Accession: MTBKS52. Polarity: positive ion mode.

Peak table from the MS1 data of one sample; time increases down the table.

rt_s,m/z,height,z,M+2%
23,130.972,3.8e1,-,-
23,258.902,9.1e0,-,-
24,135.950,1.5e1,-,-
24,182.980,1.5e1,-,-
24,146.934,6.1e0,-,-
24,101.966,5.1e0,-,-
25,107.959,5.2e0,-,-
26,155.006,4.0e1,-,-
26,125.973,4.1e0,-,-
27,163.942,9.1e0,-,-
27,145.974,8.9e0,-,-
28,156.005,5.1e0,-,-
28,241.890,1.4e1,-,-
29,201.011,1.7e1,-,-
29,117.937,1.7e1,-,-
29,135.946,1.7e1,-,-
30,142.970,2.4e1,-,-
30,303.881,1.1e1,-,-
30,114.971,9.1e0,-,-
31,107.953,6.1e0,-,-
32,111.975,7.1e0,-,-
32,185.997,1.8e1,-,-
32,112.960,9.1e0,-,-
32,107.075,4.6e0,-,-
34,185.995,2.2e1,-,-
34,130.975,2.5e1,-,-
36,111.031,9.1e0,-,-
38,128.954,3.1e1,-,-
39,155.007,2.9e1,-,-
39,118.945,1.3e1,-,-
39,111.023,5.1e0,-,-
39,154.959,4.1e0,-,-
39,135.951,1.4e1,-,-
40,143.964,2.3e1,-,-
40,145.933,1.4e1,-,-
40,160.995,9.1e0,-,-
40,151.954,5.1e0,-,-
41,129.145,3.0e1,-,-
42,450.901,3.4e1,-,-
43,171.074,4.4e1,-,-
43,152.045,3.9e1,-,-
43,646.833,3.8e1,-,-
43,105.007,3.8e1,-,-
43,817.755,3.8e1,-,-
43,616.858,3.4e1,-,-
43,133.004,3.4e1,-,-
43,329.905,2.6e1,-,-
43,367.885,4.8e1,-,-
43,498.912,4.6e1,-,-
43,411.935,4.5e1,-,-
43,727.855,4.2e1,-,-
43,584.896,4.0e1,-,-
43,172.069,3.9e1,-,-
43,474.836,3.2e1,-,-
43,567.850,3.0e1,-,-
43,957.767,2.7e1,-,-
43,1129.738,2.0e1,-,-
43,840.839,2.0e1,-,-
43,801.287,1.3e1,-,-
44,872.809,3.9e1,-,-
44,497.921,3.5e1,-,-
44,242.005,3.5e1,-,-
44,153.039,3.2e1,-,-
44,298.950,2.9e1,-,-
44,931.750,2.9e1,-,-
44,585.892,2.8e1,-,-
44,697.732,2.8e1,-,-
44,149.957,2.2e1,-,-
44,482.860,3.9e1,-,-
44,899.781,3.6e1,-,-
44,159.998,2.2e1,-,-
51,298.999,4.1e1,-,-
51,388.914,3.3e1,-,-
52,176.894,2.0e1,-,-
53,118.086,2.7e1,-,-
54,908.260,1.5e1,-,-
56,133.065,4.6e1,-,-
56,104.075,3.3e1,-,-
56,106.055,1.7e1,-,-
57,1227.366,4.7e1,-,-
57,900.208,3.3e1,-,-
57,109.030,4.4e1,-,-
57,152.060,3.4e1,-,-
58,525.669,4.7e1,-,-
58,385.101,3.2e1,-,-
58,102.062,2.1e1,-,-
59,482.031,1.2e1,-,-
59,836.131,3.3e1,-,-
59,874.077,2.7e1,-,-
60,531.069,4.6e1,-,-
60,265.020,4.5e1,-,-
60,805.186,4.1e1,-,-
60,455.109,3.8e1,-,-
60,533.074,2.7e1,-,-
60,457.009,2.6e1,-,-
60,397.046,2.3e1,-,-
60,509.038,2.2e1,-,-
61,219.108,2.6e1,-,-
62,276.119,2.4e1,-,-
62,130.094,1.9e1,-,-
62,184.081,1.5e1,-,-
62,495.026,3.0e1,-,-
62,518.011,1.7e1,-,-
62,591.997,5.8e0,-,-
63,105.116,1.0e1,-,-
63,667.020,6.1e0,-,-
64,189.047,1.5e1,-,-
64,532.053,9.1e0,-,-
65,494.021,1.3e1,-,-
65,102.059,1.2e1,-,-
65,321.969,3.8e1,-,-
66,152.059,1.5e1,-,-
66,705.121,1.1e1,-,-
66,116.038,6.4e0,-,-
66,321.975,3.8e1,-,-
66,119.094,1.2e1,-,-
66,231.971,1.0e1,-,-
66,159.955,8.1e0,-,-
67,365.114,3.9e1,-,-
67,147.079,3.4e1,-,-
67,157.017,2.3e1,-,-
67,139.040,2.1e1,-,-
68,123.058,2.6e1,-,-
68,553.075,1.3e1,-,-
68,105.114,1.1e1,-,-
68,435.029,9.1e0,-,-
68,205.954,2.3e1,-,-
68,102.053,8.1e0,-,-
69,673.207,1.5e1,-,-
69,349.072,9.1e0,-,-
70,586.152,1.4e1,-,-
70,110.011,9.1e0,-,-
70,129.022,9.1e0,-,-
71,130.090,1.2e1,-,-
71,221.990,1.0e1,-,-
71,102.095,1.0e1,-,-
72,115.043,1.6e1,-,-
72,299.006,8.1e0,-,-
72,489.197,8.1e0,-,-
72,514.138,3.4e1,-,-
72,396.044,2.9e1,-,-
72,314.985,2.8e1,-,-
72,276.000,2.8e1,-,-
72,158.964,1.4e1,-,-
72,128.030,9.1e0,-,-
73,113.968,1.9e1,-,-
73,119.032,1.2e1,-,-
73,169.014,1.6e1,-,-
73,278.025,7.1e0,-,-
74,102.098,1.4e1,-,-
74,128.068,6.0e0,-,-
75,128.958,1.2e1,-,-
75,114.976,9.1e0,-,-
75,120.066,5.3e0,-,-
76,127.043,2.3e1,-,-
76,133.059,1.6e1,-,-
76,169.992,1.3e1,-,-
76,101.028,8.1e0,-,-
76,105.111,7.1e0,-,-
76,116.036,5.1e0,-,-
77,143.958,1.0e1,-,-
77,145.054,9.1e0,-,-
77,102.061,9.6e0,-,-
78,728.153,1.2e1,-,-
78,112.053,3.7e1,-,-
78,308.103,3.3e1,-,-
78,337.089,2.6e1,-,-
78,184.073,7.1e0,-,-
78,138.060,6.1e0,-,-
79,147.085,2.7e1,-,-
79,389.990,2.7e1,-,-
80,124.043,3.2e1,-,-
80,408.009,3.1e1,-,-
80,263.018,2.3e1,-,-
80,162.094,1.3e1,-,-
80,141.024,4.6e1,-,-
81,141.020,3.5e1,-,-
81,227.025,3.3e1,-,-
81,147.082,1.9e1,-,-
81,123.007,1.5e1,-,-
81,139.980,8.3e0,-,-
81,128.034,5.1e0,-,-
82,102.095,2.0e1,-,-
82,307.044,2.6e1,-,-
82,158.968,2.2e1,-,-
82,118.086,1.0e1,-,-
83,102.058,1.0e1,-,-
83,318.991,9.1e0,-,-
83,127.045,1.6e1,-,-
83,185.961,1.5e1,-,-
84,102.058,1.0e1,-,-
84,141.964,4.7e1,-,-
84,147.077,1.7e1,-,-
84,155.004,1.4e1,-,-
84,399.986,5.1e0,-,-
84,371.975,5.1e0,-,-
85,113.967,2.5e1,-,-
85,290.146,1.3e1,-,-
85,104.056,3.4e1,-,-
86,114.972,7.4e0,-,-
